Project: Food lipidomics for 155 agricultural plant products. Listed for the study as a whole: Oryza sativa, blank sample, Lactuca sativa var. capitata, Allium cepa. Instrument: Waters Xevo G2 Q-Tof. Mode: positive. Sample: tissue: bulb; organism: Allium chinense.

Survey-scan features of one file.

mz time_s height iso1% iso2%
893.533 315 1.3e3 - -
786.597 315 1.1e3 - -
893.547 315 1.4e3 - -
543.438 316 1.8e3 - -
714.500 316 1.2e3 - -
149.026 316 1.2e3 - -
866.664 316 1.6e3 64 -
844.683 317 5.2e3 43 -
782.564 318 2.7e3 - -
858.625 318 1.2e3 - -
786.594 319 1.3e3 - -
147.933 320 1.2e3 - -
784.572 321 1.5e3 - -
759.565 321 1.2e3 - -
149.026 321 1.0e3 - -
684.200 322 8.9e3 71 52
149.932 323 1.1e3 - -
551.497 323 1.0e3 - -
758.561 323 2.3e3 - -
687.200 323 2.3e3 36 8
617.509 324 1.6e3 - -
612.555 324 7.4e3 48 -
783.572 324 1.1e3 - -
577.517 325 1.2e3 47 -
391.284 325 2.0e3 - -
654.602 325 1.7e3 - -
190.960 325 1.1e3 - -
758.572 326 2.3e3 - -
685.188 326 1.3e3 - -
690.505 326 1.7e3 - -
639.616 326 1.4e3 - -
638.605 326 3.9e3 29 -
873.637 326 2.8e3 - -
785.561 327 1.3e3 - -
894.627 327 1.2e3 - -
826.674 327 1.4e3 - -
758.561 328 2.2e3 - -
759.574 328 1.1e3 - -
872.634 328 5.1e3 - -
639.566 328 1.5e3 - -
714.486 329 1.3e3 - -
639.583 329 1.1e3 - -
783.546 329 1.1e3 - -
784.573 331 1.4e3 - -
758.567 331 2.3e3 - -
391.282 332 2.1e3 - -
690.501 332 1.4e3 54 -
801.616 332 2.7e3 - -
638.572 332 2.3e3 - -
638.565 333 2.1e3 - -
760.572 333 1.1e3 - -
800.612 333 6.3e3 - -
784.585 334 1.4e3 - -
873.638 334 1.7e3 28 -
147.933 334 1.3e3 - -
802.623 335 1.1e3 - -
149.932 335 1.3e3 - -
759.561 336 1.0e3 - -
651.629 337 1.0e3 - -
784.578 337 1.1e3 - -
640.621 338 5.4e3 44 -
593.594 338 4.7e3 - -
594.602 339 1.6e3 - -
855.687 339 1.5e3 - -
828.669 339 1.8e3 60 -
690.504 339 1.3e3 - -
149.023 339 1.1e3 - -
854.683 340 2.2e3 - -
915.557 341 2.6e3 - -
391.285 341 2.5e3 - -
652.623 342 1.9e3 41 -
682.631 342 3.3e3 50 14
682.640 342 2.6e3 65 18
683.633 342 1.6e3 29 -
916.563 342 1.6e3 - -
816.663 345 1.3e3 - -
690.504 345 1.1e3 35 -
872.715 346 2.5e3 60 -
170.129 346 1.2e3 - -
814.629 347 3.6e3 - -
760.581 347 1.1e3 - -
843.678 347 2.0e3 - -
815.635 348 1.9e3 66 -
842.672 349 3.9e3 - -
887.566 349 1.1e3 - -
1026.769 351 1.1e3 53 -
654.636 352 2.9e3 42 -
804.668 353 4.7e3 56 17
830.682 353 3.2e3 - -
170.129 353 1.1e3 - -
684.646 353 3.2e3 39 15
517.294 354 4.8e3 36 98
831.688 354 1.7e3 - -
762.201 354 1.4e3 - -
520.288 354 1.1e3 - -
759.220 354 7.6e3 75 43
835.642 354 1.1e3 - -
758.219 354 9.4e3 - -
724.682 355 1.1e3 - -
762.219 355 1.1e3 43 -
666.638 356 1.3e4 42 9
714.501 356 1.1e3 35 -
856.699 358 4.3e4 62 21
861.658 359 3.9e3 54 19
397.382 359 1.9e3 36 -
758.569 359 1.2e3 - -
818.683 362 4.9e3 57 17
782.569 362 1.5e3 44 -
823.644 362 1.4e3 - -
690.505 362 1.3e3 - -
828.645 362 1.2e4 52 -
830.673 363 3.5e3 - -
831.683 364 1.9e3 - -
850.630 364 1.5e3 82 -
561.487 365 1.9e3 32 -
561.492 365 2.1e3 29 -
171.150 365 1.2e3 - -
782.560 366 1.0e3 - -
726.703 367 1.3e3 - -
668.653 367 1.5e4 46 15
844.692 367 1.4e3 - -
871.569 370 1.4e4 54 18
837.655 370 5.9e3 - -
846.720 370 1.1e3 65 -
832.699 371 7.1e4 56 18
397.382 371 8.7e3 36 -
401.290 371 3.6e3 - -
758.556 372 1.0e3 - -
838.658 373 3.4e3 - -
874.743 373 1.4e3 46 -
690.497 373 1.4e3 - -
860.719 373 1.0e3 - -
842.665 377 1.5e3 - -
864.675 377 1.9e3 - -
858.717 378 8.9e3 65 -
863.672 378 1.9e3 - -
690.507 378 1.1e3 - -
170.129 378 1.3e3 - -
391.287 380 1.7e3 - -
188.959 380 1.3e3 - -
870.693 381 2.3e3 - -
758.570 382 1.0e3 - -
712.682 383 1.2e3 - -
737.472 383 1.1e3 - -
648.607 383 2.6e3 42 -
782.578 383 1.1e3 39 -
832.240 384 8.8e3 75 70
149.930 385 1.1e3 - -
694.673 385 1.6e3 - -
694.659 386 1.4e3 61 -
872.582 386 1.1e3 - -
755.365 387 1.9e3 - -
690.500 387 1.1e3 - -
647.459 387 2.0e3 64 -
391.281 388 1.7e3 - -
147.932 389 1.2e3 - -
782.568 390 1.0e3 - -
870.708 391 1.4e3 - -
872.580 391 1.2e3 - -
690.515 391 1.0e3 - -
391.286 392 2.1e3 - -
147.923 392 1.1e3 - -
772.274 393 1.1e3 78 -
171.150 393 1.1e3 - -
773.274 393 1.0e3 - -
870.693 393 1.1e3 - -
856.677 394 1.1e3 - -
589.519 394 6.2e3 44 8
147.931 394 1.4e3 - -
169.134 395 1.1e3 - -
590.527 396 2.3e3 - -
696.705 396 1.2e3 - -
696.685 397 2.5e3 56 -
188.959 399 1.0e3 - -
860.727 399 1.0e3 63 -
391.284 399 2.3e3 - -
714.507 399 1.1e3 - -
149.024 402 1.2e3 - -
871.575 403 1.1e3 - -
149.928 404 1.1e3 - -
188.958 406 1.0e3 - -
906.258 412 8.0e3 92 84
1467.005 419 2.0e3 100 52
847.294 420 1.1e3 - -
848.292 420 1.0e3 - -
1466.982 420 2.2e3 - -
188.958 422 1.0e3 - -
149.931 424 1.1e3 - -
722.667 425 1.0e3 - -
1468.001 425 1.1e3 - -
812.654 427 6.4e3 64 -
855.696 427 1.1e3 - -
814.664 428 1.2e3 - -
690.507 428 1.0e3 - -
854.685 428 2.1e3 - -
853.681 428 2.0e3 - -
391.283 432 1.9e3 - -
391.286 437 1.4e3 - -
980.279 438 7.4e3 - -
981.277 438 8.0e3 88 54
985.260 438 1.8e3 - -
616.564 443 1.1e3 45 -
170.129 443 1.2e3 - -
892.738 447 1.8e4 57 19
934.778 447 3.5e3 41 16
933.766 447 2.8e3 - -
897.697 447 1.4e3 35 15
920.769 447 1.0e3 - -
111.091 449 1.0e3 - -
854.724 450 1.3e3 - -
921.763 452 1.9e3 - -
916.798 453 3.8e3 59 -
880.741 453 2.5e3 63 -
149.929 454 1.2e3 - -
149.020 454 1.1e3 - -
147.932 455 1.7e3 - -
868.738 456 3.3e3 60 -
1054.301 461 5.7e3 92 100
915.685 461 2.3e3 41 -
1097.320 461 1.3e3 56 21
111.092 461 1.1e3 - -
894.754 462 1.3e5 66 23
936.792 462 1.4e4 50 14
935.780 462 1.1e4 - -
899.711 462 5.7e3 53 16
908.771 462 2.5e3 - -
965.798 462 2.3e3 - -
1024.852 462 2.0e3 54 -
950.784 462 1.5e3 48 31
968.789 462 1.3e3 - -
923.787 463 3.0e3 - -
964.793 463 2.0e3 - -
1011.844 463 1.6e3 49 -
1010.826 465 1.7e3 - -
996.811 465 1.2e3 - -
856.738 466 7.3e3 61 -
930.815 466 1.5e3 66 49
880.717 468 2.0e4 60 -
922.759 468 5.1e3 71 -
844.737 468 1.7e3 - -
970.582 468 1.0e3 - -
882.746 469 1.4e4 44 13
921.745 469 4.5e3 - -
971.593 469 2.7e3 - -
969.590 469 2.4e3 57 -
863.690 469 2.0e3 73 -
924.790 469 1.3e3 83 -
922.747 469 4.6e3 - -
706.649 470 3.2e3 46 -
855.514 471 1.9e3 - -
844.755 471 1.4e3 - -
644.601 471 1.1e3 - -
766.649 471 9.2e3 59 -
768.705 471 1.8e3 - -
856.522 471 1.6e3 - -
170.129 472 1.5e3 - -
707.643 472 1.3e3 - -
857.522 472 2.4e3 52 -
855.532 472 1.2e3 - -
708.656 473 1.2e3 - -
391.288 475 1.5e3 - -
912.763 476 1.9e3 - -
875.711 476 1.4e3 61 -
870.754 477 4.2e4 60 18
911.783 477 5.0e3 80 33
952.805 477 1.5e3 - -
986.843 477 1.1e3 68 -
896.768 478 3.7e5 62 21
938.805 478 2.6e4 40 17
937.795 478 2.4e4 - -
901.722 478 7.3e3 49 14
1012.851 478 4.4e3 87 26
910.783 478 4.1e3 - -
917.701 478 2.4e3 86 -
970.812 478 1.3e3 51 47
984.824 478 1.2e3 - -
946.831 478 1.1e3 - -
941.804 478 1.1e3 - -
924.799 480 6.1e3 67 -
944.827 480 4.5e3 - -
966.808 480 3.8e3 80 31
1026.871 480 2.6e3 - -
794.721 480 1.2e3 - -
832.741 481 1.3e3 - -
858.751 482 6.3e3 70 -
782.719 483 1.5e3 - -
1128.315 483 4.4e3 102 110
391.282 485 1.5e3 - -
926.807 485 2.2e3 - -
922.791 485 1.6e3 64 -
820.743 485 1.4e3 83 -
783.721 485 1.1e3 - -
884.769 486 1.0e4 55 19
782.726 487 2.1e3 - -
683.652 487 1.0e3 - -
887.777 488 1.0e3 - -
847.755 488 2.2e3 - -
782.717 488 1.6e3 - -
149.024 488 1.2e3 - -
809.741 488 1.1e3 - -
391.294 488 1.1e3 - -
846.754 489 3.8e3 - -
391.285 489 2.2e3 - -
149.928 489 1.0e3 - -
682.649 489 2.9e3 - -
683.643 489 1.6e3 - -
808.734 490 1.5e3 - -
708.662 491 1.0e3 - -
684.664 492 1.1e3 - -
913.795 493 1.6e4 - -
877.722 493 6.9e3 45 -
886.783 493 3.0e3 82 -
1002.870 493 2.2e3 39 13
928.801 493 1.9e3 76 26
872.767 494 1.8e5 58 20
914.805 494 1.8e4 43 -
988.854 494 3.4e3 93 32
873.643 494 2.3e3 - -
834.750 496 1.9e3 - -
898.783 497 1.4e5 65 21
940.819 497 1.3e4 48 -
939.809 497 1.2e4 - -
1014.869 497 2.6e3 79 -
969.831 497 1.9e3 - -
954.821 497 1.7e3 - -
919.712 497 1.6e3 74 -
972.827 497 1.1e3 36 56
903.738 498 5.1e3 65 18
926.815 498 4.2e3 49 -
912.799 498 2.6e3 - -
796.739 500 2.3e3 56 9
860.766 501 2.0e3 85 26
924.799 502 7.3e3 72 -
966.835 502 1.4e3 - -
928.820 502 1.2e3 - -
965.827 503 1.2e3 - -
926.803 504 2.1e3 - -
912.796 505 2.2e3 70 -
927.801 505 1.7e3 - -
822.753 506 3.0e3 59 22
887.788 506 2.6e3 36 -
1206.333 506 2.1e3 46 -
1243.352 506 1.1e3 66 51
1204.333 506 4.7e3 - -
149.932 506 1.1e3 - -
929.816 506 1.1e3 - -
392.290 506 1.1e3 - -
886.783 507 4.9e3 - -
1203.333 507 4.7e3 - -
1202.328 507 3.8e3 - -
1205.332 507 3.4e3 - -
1206.317 507 1.7e3 - -
912.795 507 1.9e3 - -
876.785 507 1.2e3 - -
889.797 509 3.7e3 - -
810.754 509 2.9e3 - -
853.722 509 1.8e3 47 -
848.767 510 2.5e4 55 19
890.811 510 4.2e3 44 29
811.771 510 1.2e3 - -
944.832 512 1.3e3 - -
915.808 513 6.0e3 50 -
874.784 513 3.5e4 58 21
916.827 513 5.3e3 63 21
879.739 513 2.2e3 - -
990.869 513 1.2e3 48 -
900.799 517 3.2e4 64 22
942.837 517 5.3e3 - -
905.758 517 2.3e3 55 18
1016.884 517 1.7e3 - -
941.830 518 4.8e3 - -
970.850 518 1.2e3 82 -
944.852 518 1.0e3 - -
929.841 518 1.1e3 - -
970.838 519 1.1e3 - -
967.841 522 1.8e3 - -
926.815 523 9.6e3 64 28
968.854 523 1.9e3 - -
836.769 523 1.3e3 - -
862.782 523 1.7e3 - -
188.959 523 1.0e3 - -
111.092 524 1.0e3 - -
888.793 525 1.3e3 - -
391.284 526 2.1e3 29 -
824.769 526 3.0e3 - -
825.774 527 1.7e3 35 -
888.807 527 1.1e3 - -
1276.358 528 2.3e3 - -
1278.354 528 3.7e3 59 -
1277.357 529 2.7e3 - -
851.787 530 2.4e3 41 -
850.785 531 4.4e3 - -
999.978 531 1.6e3 - -
917.817 532 1.3e3 - -
891.810 532 1.1e3 - -
998.964 533 1.7e3 - -
877.803 533 4.6e3 37 -
917.832 533 1.4e3 - -
918.835 534 1.7e3 - -
999.961 534 1.3e3 - -
